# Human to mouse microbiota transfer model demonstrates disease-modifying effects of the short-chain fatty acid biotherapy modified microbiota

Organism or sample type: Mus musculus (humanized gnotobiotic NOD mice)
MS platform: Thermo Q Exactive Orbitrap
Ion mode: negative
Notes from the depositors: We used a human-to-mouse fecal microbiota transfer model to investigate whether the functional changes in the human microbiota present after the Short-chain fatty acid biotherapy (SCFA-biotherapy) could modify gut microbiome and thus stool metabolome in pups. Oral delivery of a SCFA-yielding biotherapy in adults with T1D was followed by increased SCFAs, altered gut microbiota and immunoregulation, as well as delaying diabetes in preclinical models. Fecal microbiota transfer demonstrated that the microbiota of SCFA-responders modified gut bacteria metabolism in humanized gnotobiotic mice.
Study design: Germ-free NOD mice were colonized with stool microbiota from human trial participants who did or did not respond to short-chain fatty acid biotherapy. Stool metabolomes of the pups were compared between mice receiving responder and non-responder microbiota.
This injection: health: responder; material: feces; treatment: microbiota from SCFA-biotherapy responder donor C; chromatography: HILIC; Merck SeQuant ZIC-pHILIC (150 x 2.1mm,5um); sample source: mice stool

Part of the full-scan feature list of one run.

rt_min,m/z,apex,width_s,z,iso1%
12.06,271.0935,7.0e5,41,-,-
12.06,364.1248,4.6e5,16,-,-
12.06,440.1405,4.0e5,20,-,-
12.06,393.1025,2.8e5,27,-,-
12.06,199.0722,2.8e5,16,-,-
12.07,243.1236,1.0e6,47,-,-
12.07,205.0539,3.5e5,38,-,-
12.09,203.0671,1.4e6,27,-,-
12.09,173.0817,1.3e6,46,-,-
12.09,162.0308,1.0e6,25,-,-
12.09,255.0507,3.7e5,18,-,-
12.09,207.0394,3.4e5,11,-,-
12.10,119.0348,8.2e5,25,-,-
12.10,185.0567,5.4e5,18,-,-
12.10,305.0206,4.4e5,16,-,-
12.10,160.0401,4.1e5,25,-,-
12.10,150.0554,2.7e5,53,-,-
12.12,211.0281,2.2e6,15,1,9
12.12,239.1033,1.8e6,19,-,-
12.12,323.0837,1.7e6,15,1,13
12.12,361.1261,1.1e6,31,1,26
12.12,228.0875,8.5e5,66,-,-
12.12,372.1502,4.4e5,10,-,-
12.12,243.0621,2.6e5,27,-,-
12.13,244.0460,2.8e6,14,-,-
12.13,215.0924,1.0e6,61,-,-
12.13,240.0873,5.1e5,48,-,-
12.13,119.0481,3.8e5,19,-,-
12.13,252.0494,2.9e5,57,-,-
12.13,123.0325,2.9e5,43,-,-
12.15,372.0256,1.7e6,17,1,21
12.15,203.0924,1.0e6,42,-,-
12.15,233.0278,4.3e5,18,-,-
12.15,345.0656,3.9e5,13,-,-
12.15,298.1052,3.5e5,31,-,-
12.15,347.0961,2.8e5,51,-,-
12.15,412.1465,2.6e5,32,-,-
12.16,269.1255,5.4e5,15,-,-
12.16,157.0617,5.3e5,19,-,-
12.16,240.0989,5.0e5,40,-,-
12.16,277.1164,4.8e5,17,-,-
12.16,162.0770,3.1e5,34,-,-
12.16,239.0671,2.8e5,17,-,-
12.16,306.0875,2.6e5,15,-,-
12.18,316.1153,1.7e6,32,1,15
12.18,171.0274,1.1e6,21,-,-
12.18,231.0872,1.1e6,74,-,-
12.18,299.0995,5.1e5,10,-,-
12.18,218.9943,4.5e5,14,-,-
12.18,206.0668,3.8e5,29,-,-
12.19,413.0800,4.3e5,28,-,-
12.19,293.0451,4.2e5,15,-,-
12.19,268.0130,3.3e5,20,-,-
12.19,315.0840,3.2e5,21,-,-
12.21,409.0417,2.2e6,56,-,-
12.21,149.0249,7.4e5,11,-,-
12.21,149.0655,6.6e5,10,-,-
12.21,353.1466,4.5e5,34,-,-
12.21,211.0195,3.0e5,16,-,-
12.21,412.0178,2.7e5,13,-,-
12.22,276.1087,9.3e5,47,-,-
12.22,149.0330,7.5e5,18,-,-
12.22,190.0543,7.2e5,15,-,-
12.22,128.0716,6.9e5,19,-,-
12.22,149.0553,4.9e5,18,-,-
12.22,338.0956,4.5e5,9,-,-
12.22,302.0452,4.3e5,14,-,-
12.22,208.0725,2.8e5,36,-,-
12.24,244.0935,6.9e5,22,-,-
12.24,284.0553,5.0e5,7,-,-
12.24,381.0274,4.8e5,20,-,-
12.24,153.5408,3.7e5,17,-,-
12.24,207.0079,2.9e5,15,-,-
12.24,385.0233,2.8e5,12,-,-
12.25,205.0350,1.6e6,25,-,-
12.25,385.0924,1.2e6,18,-,-
12.25,192.0425,5.5e5,23,-,-
12.25,149.0293,3.4e5,12,-,-
12.25,197.0046,3.2e5,8,-,-
12.25,234.0616,3.0e5,20,-,-
12.25,226.0384,2.5e5,11,-,-
12.27,316.0661,1.2e6,20,-,-
12.27,569.1140,8.6e5,21,-,-
12.27,369.1777,3.5e5,17,-,-
12.28,207.0507,2.3e6,21,-,-
12.28,395.1201,8.7e5,23,-,-
12.28,333.1458,8.5e5,15,1,17
12.28,294.9033,5.5e5,84,-,-
12.28,287.1368,2.9e5,26,-,-
12.30,201.0514,3.3e5,20,-,-
12.30,473.1498,2.8e5,24,-,-
12.31,215.0560,1.8e6,20,1,11
12.31,239.1148,1.2e6,15,-,-
12.31,259.0711,6.0e5,16,-,-
12.31,160.0614,5.5e5,55,-,-
12.31,219.0315,3.3e5,9,-,-
12.31,383.0244,2.6e5,16,-,-
12.33,533.0673,1.1e6,15,1,23
12.33,204.0511,9.3e5,27,-,-
12.33,181.0175,7.8e5,17,-,-
12.33,179.0350,5.6e5,43,-,-
12.33,555.0484,3.2e5,15,-,-
12.33,294.0589,2.5e5,34,-,-
12.34,272.1248,1.6e6,16,1,16
12.34,176.0563,5.6e5,24,-,-
12.34,387.1399,4.7e5,17,-,-
12.34,291.0728,2.6e5,52,-,-
12.36,254.0776,9.7e5,26,-,-
12.36,386.0952,2.7e5,18,-,-
12.36,408.1508,2.6e5,39,-,-
12.37,255.0392,1.7e6,15,2,22
12.37,354.1036,3.0e5,15,-,-
12.37,150.0171,2.6e5,15,-,-
12.39,200.0563,1.9e6,26,-,-
12.39,122.0854,1.5e6,17,-,-
12.39,210.0776,8.0e5,25,-,-
12.39,458.1529,3.0e5,24,-,-
12.39,135.5350,2.7e5,16,-,-
12.40,233.1028,1.6e6,45,1,9
12.40,289.1049,4.8e5,49,-,-
12.40,188.0927,4.6e5,33,-,-
12.40,410.0449,3.9e5,48,-,-
12.40,427.1450,2.9e5,35,-,-
12.40,199.0250,2.8e5,10,-,-
12.40,319.1150,2.7e5,9,-,-
12.42,334.8958,3.6e5,34,-,-
12.42,230.1144,3.5e5,16,-,-
12.42,222.0495,3.0e5,23,-,-
12.42,309.0611,2.8e5,24,-,-
12.44,216.0986,1.3e6,19,-,-
12.44,87.0086,3.6e5,23,-,-
12.44,270.0733,3.4e5,14,-,-
12.44,209.0909,3.3e5,17,-,-
12.44,193.0232,2.6e5,19,-,-
12.45,278.0879,1.4e6,30,-,-
12.45,208.0470,6.6e5,15,-,-
12.45,355.1623,3.6e5,21,-,-
12.45,283.0677,3.5e5,15,-,-
12.45,178.0436,3.2e5,19,-,-
12.45,209.0124,2.7e5,35,-,-
12.47,171.0410,2.8e6,19,1,9
12.47,187.1086,1.7e6,15,-,-
12.47,150.0420,1.0e6,17,-,-
12.47,345.0807,7.7e5,20,-,-
12.47,137.0353,5.8e5,32,-,-
12.47,341.1467,3.4e5,21,-,-
12.48,324.1024,6.7e5,39,-,-
12.48,132.5354,3.4e5,26,-,-
12.50,185.0123,1.1e6,14,-,-
12.50,320.0985,7.7e5,44,-,-
12.50,114.0195,5.2e5,19,-,-
12.50,341.0975,4.6e5,21,-,-
12.51,228.0988,1.8e6,20,-,-
12.51,227.0669,3.9e5,12,-,-
12.51,172.0244,3.3e5,14,-,-
12.51,250.0814,2.7e5,22,-,-
12.53,175.0246,5.9e5,17,-,-
12.53,229.0278,5.7e5,16,-,-
12.53,333.0284,4.1e5,21,-,-
12.53,282.0602,3.8e5,33,-,-
12.53,181.0809,2.8e5,16,-,-
12.53,217.1190,2.6e5,20,-,-
12.54,293.0882,7.2e5,43,-,-
12.54,210.0881,3.7e5,13,-,-
12.56,304.0498,8.7e5,17,-,-
12.56,237.0614,8.5e5,36,-,-
12.56,174.0406,6.5e5,16,-,-
12.56,242.1144,6.2e5,20,-,-
12.56,202.0601,5.1e5,27,-,-
12.56,197.0562,4.0e5,20,-,-
12.56,242.0518,3.2e5,21,-,-
12.56,406.0740,3.2e5,24,-,-
12.57,180.0776,2.3e6,22,-,-
12.57,258.0978,1.2e6,54,-,-
12.57,212.0561,1.0e6,30,-,-
12.57,233.0666,9.5e5,35,-,-
12.57,431.0233,4.7e5,48,-,-
12.57,347.1109,3.5e5,46,-,-
12.57,322.1001,3.2e5,20,-,-
12.57,339.0724,3.0e5,23,-,-
12.57,144.9575,2.8e5,17,-,-
12.57,203.9970,2.6e5,20,-,-
12.59,136.0879,1.2e6,22,-,-
12.59,249.0050,7.9e5,15,-,-
12.59,132.0300,3.9e5,11,-,-
12.59,370.1254,3.5e5,29,-,-
12.60,162.9599,2.8e6,92,-,-
12.60,163.0611,1.6e6,26,-,-
12.60,381.1389,1.3e6,24,1,23
12.60,266.0780,1.2e6,34,-,-
12.60,213.0880,6.2e5,25,-,-
12.60,155.0019,4.4e5,13,-,-
12.60,243.0984,3.4e5,63,-,-
12.60,270.0611,2.9e5,47,-,-
12.60,275.0231,2.6e5,22,-,-
12.62,360.1602,1.6e6,24,-,-
12.62,257.0778,7.9e5,31,-,-
12.62,159.0409,4.5e5,19,-,-
12.62,488.3078,4.1e5,86,-,-
12.62,276.0733,4.0e5,22,-,-
12.62,122.9752,3.2e5,22,-,-
12.62,358.1138,3.1e5,5,-,-
12.62,299.0435,2.9e5,17,-,-
12.62,252.0609,2.5e5,11,-,-
12.63,300.1201,1.9e6,33,-,-
12.63,352.0427,9.5e5,15,-,-
12.63,287.1248,5.0e5,22,-,-
12.63,403.1205,3.4e5,30,-,-
12.63,160.0978,3.0e5,17,-,-
12.63,198.0393,2.9e5,25,-,-
12.63,244.0211,2.8e5,27,-,-
12.65,325.1008,6.4e5,23,-,-
12.65,321.0825,5.2e5,24,-,-
12.65,176.0927,3.0e5,16,-,-
12.65,374.0242,2.5e5,12,-,-
12.66,175.0610,2.4e6,21,-,-
12.66,287.0520,9.1e5,16,1,25
12.66,273.1093,7.7e5,71,-,-
12.66,201.0772,7.5e5,48,-,-
12.66,339.0951,6.9e5,40,-,-
12.66,304.0663,5.8e5,18,-,-
12.66,208.0703,4.9e5,10,-,-
12.66,182.0128,4.5e5,15,-,-
12.66,361.1616,3.5e5,28,-,-
12.68,168.0777,2.1e6,16,1,11
12.68,175.0722,1.5e6,21,-,-
12.68,158.0821,1.4e6,35,-,-
12.68,289.1402,8.4e5,40,-,-
12.68,278.0451,5.4e5,15,-,-
12.68,253.0712,3.4e5,75,-,-
12.68,165.0667,3.1e5,23,-,-
12.68,366.1151,3.0e5,19,-,-
12.69,303.1196,2.4e6,31,-,-
12.69,120.0697,7.1e5,15,-,-
12.69,343.1023,6.6e5,40,-,-
12.69,252.0877,5.2e5,15,-,-
12.69,403.0866,3.1e5,18,-,-
12.69,123.0563,2.8e5,19,-,-
12.69,253.0350,2.7e5,38,-,-
12.71,245.0429,2.6e6,19,-,-
12.71,297.1204,7.7e5,19,-,-
12.71,293.1117,6.7e5,16,-,-
12.71,301.1252,3.6e5,43,-,-
12.71,391.0769,2.6e5,6,-,-
12.71,220.0726,2.6e5,35,-,-
12.72,203.0671,2.4e6,17,-,-
12.72,140.9780,1.6e6,94,-,-
12.72,268.0826,9.5e5,27,-,-
12.72,199.0284,9.3e5,22,-,-
12.72,373.1246,5.3e5,16,-,-
12.72,89.0242,5.2e5,27,-,-
12.72,513.3282,4.1e5,55,-,-
12.72,398.5759,3.6e5,27,-,-
12.72,218.1032,3.3e5,36,-,-
12.72,321.0285,3.2e5,16,-,-
12.72,255.0985,2.8e5,44,-,-
12.72,195.0468,2.6e5,14,-,-
12.72,228.0621,2.5e5,24,-,-
12.74,178.0719,1.8e6,18,-,-
12.74,405.0705,1.6e6,117,-,-
12.74,136.0331,1.1e6,20,-,-
12.74,272.1337,5.1e5,15,-,-
12.74,225.0494,3.8e5,16,-,-
12.74,286.1883,3.0e5,17,-,-
12.75,299.0885,1.1e6,17,-,-
12.75,283.0926,6.1e5,23,-,-
12.75,145.9835,4.3e5,66,-,-
12.75,385.1612,3.8e5,32,-,-
12.75,169.0176,3.1e5,15,-,-
12.75,253.1305,2.9e5,20,-,-
12.77,156.0777,3.4e5,16,-,-
12.77,559.1866,2.9e5,18,-,-
12.78,206.9497,1.7e6,95,-,-
12.78,196.0724,1.3e6,24,-,-
12.78,218.0545,5.4e5,18,-,-
12.78,190.0720,5.3e5,64,-,-
12.78,267.0251,3.5e5,20,-,-
12.78,357.0764,3.3e5,28,-,-
12.78,117.0192,3.2e5,24,-,-
12.78,335.1469,2.9e5,20,-,-
12.80,228.9316,2.2e6,91,-,-
12.80,122.0246,1.5e6,15,-,-
12.80,154.0144,1.3e6,26,-,-
12.80,313.0563,7.0e5,15,-,-
12.80,213.0073,3.8e5,19,-,-
12.80,188.9949,3.4e5,12,-,-
12.80,304.1229,3.2e5,30,-,-
12.81,302.0879,2.1e6,26,1,16
12.81,152.0828,6.5e5,22,-,-
12.81,110.0246,4.3e5,36,-,-
12.81,258.1820,3.3e5,22,-,-
12.83,318.0822,7.5e5,25,-,-
12.83,234.0356,7.4e5,27,-,-
12.83,263.0967,6.3e5,29,-,-
12.83,188.0563,5.2e5,32,-,-
12.83,321.0655,4.0e5,15,-,-
12.83,224.0674,3.5e5,15,-,-
12.83,272.9216,3.2e5,88,-,-
12.84,281.0659,8.4e5,24,-,-
12.84,205.0354,6.1e5,19,-,-
12.84,325.0782,4.9e5,15,-,-
12.84,159.0298,4.2e5,61,-,-
12.84,124.0072,2.7e5,12,-,-
12.84,209.0551,2.6e5,24,-,-
12.86,162.0770,1.1e6,14,-,-
12.86,284.0757,8.2e5,61,-,-
12.86,170.0570,3.6e5,12,-,-
12.86,300.0075,3.3e5,29,-,-
12.87,154.0620,8.5e5,31,-,-
12.87,246.0615,7.8e5,24,-,-
12.87,193.0715,6.9e5,27,-,-
12.87,398.0744,6.3e5,27,-,-
12.87,255.0621,2.8e5,20,-,-
12.89,129.0192,1.5e6,43,-,-
12.89,197.0679,5.3e5,17,-,-
12.89,330.1309,4.3e5,36,-,-
12.89,355.1502,3.8e5,15,-,-
12.90,348.0813,7.1e5,18,-,-
12.90,319.1151,6.4e5,21,-,-
12.90,148.0766,5.0e5,18,-,-
12.92,128.0715,6.7e5,25,-,-
12.92,713.4718,3.8e5,74,-,-
12.92,144.0301,3.5e5,34,-,-
12.92,328.1025,3.5e5,16,-,-
12.92,797.1543,3.1e5,24,-,-
12.92,345.1664,2.6e5,15,-,-
12.93,183.0273,7.6e5,13,-,-
12.93,126.9049,3.5e5,16,-,-
12.93,317.0782,2.9e5,15,-,-
12.93,371.1569,2.8e5,34,-,-
12.95,326.0832,5.6e5,13,1,26
12.95,268.0686,2.6e5,20,-,-
12.96,167.0209,2.0e6,15,-,-
12.96,284.0444,1.2e6,24,1,10
12.96,139.0374,5.6e5,11,-,-
12.96,489.3023,4.3e5,74,-,-
12.96,384.1648,3.7e5,16,-,-
12.96,165.0541,3.3e5,25,-,-
12.96,539.1031,3.1e5,32,-,-
12.96,260.0539,2.6e5,33,-,-
12.98,304.1021,1.9e6,13,1,11
12.98,307.0963,6.4e5,15,-,-
12.98,359.0890,6.3e5,19,1,31
12.98,144.1028,6.2e5,13,-,-
12.98,167.0445,5.6e5,32,-,-
12.98,185.0125,4.4e5,13,-,-
12.98,327.1311,3.1e5,15,-,-
12.98,339.1922,2.9e5,11,-,-
12.98,257.0303,2.6e5,11,-,-
12.99,288.1217,8.9e5,40,1,15
12.99,99.0450,8.6e5,14,-,-
12.99,206.1032,5.3e5,12,-,-
12.99,328.1332,4.7e5,15,-,-
12.99,165.0290,3.2e5,8,-,-
13.01,343.0309,2.0e6,15,1,16
13.01,152.9957,1.8e6,15,-,-
13.01,282.1088,1.3e6,24,-,-
13.01,242.0413,1.1e6,17,-,-
13.01,151.0399,3.4e5,34,-,-
13.01,427.1455,3.4e5,25,-,-
13.01,159.0773,2.8e5,25,-,-
13.03,362.1830,2.0e6,18,1,22
13.03,190.0936,9.0e5,18,-,-
13.03,113.0355,7.0e5,31,-,-
13.03,187.0223,4.4e5,16,-,-
13.03,365.0126,3.9e5,15,-,-
13.03,222.0981,3.6e5,14,-,-
13.03,269.0778,3.1e5,28,-,-
13.03,198.1111,2.6e5,14,-,-
13.03,210.0403,2.6e5,15,-,-
13.04,198.0495,3.1e5,25,-,-
13.04,171.0295,2.7e5,15,-,-
13.06,94.9805,2.0e6,326,-,-
13.06,151.0611,4.2e5,15,-,-
13.06,308.0124,3.8e5,15,-,-
13.06,165.0258,3.6e5,8,-,-
13.06,212.0756,2.6e5,14,-,-
13.07,220.0615,8.8e5,19,-,-
13.07,179.0400,4.0e5,26,-,-
13.07,246.0445,3.4e5,17,-,-
13.07,429.1483,3.2e5,31,-,-
13.09,239.0768,7.8e5,27,-,-
13.09,300.0719,6.3e5,54,-,-
13.09,281.0883,5.8e5,50,-,-
13.09,280.1041,4.2e5,36,-,-
13.09,89.0240,4.1e5,8,-,-
13.09,223.0220,3.2e5,22,-,-
13.09,132.0665,3.1e5,18,-,-
13.09,280.0911,2.8e5,21,-,-
13.10,242.0667,1.2e6,52,1,15
13.10,204.0510,9.2e5,20,-,-
13.10,165.0549,4.2e5,22,-,-
13.10,325.1151,2.9e5,25,-,-
13.10,211.0011,2.8e5,16,-,-
13.10,230.1142,2.8e5,19,-,-
13.12,258.1087,1.5e6,16,-,-
13.12,263.0382,4.0e5,12,-,-
13.12,211.0277,3.4e5,12,-,-
13.13,201.0392,2.7e6,20,-,-
13.13,285.1090,5.8e5,27,-,-
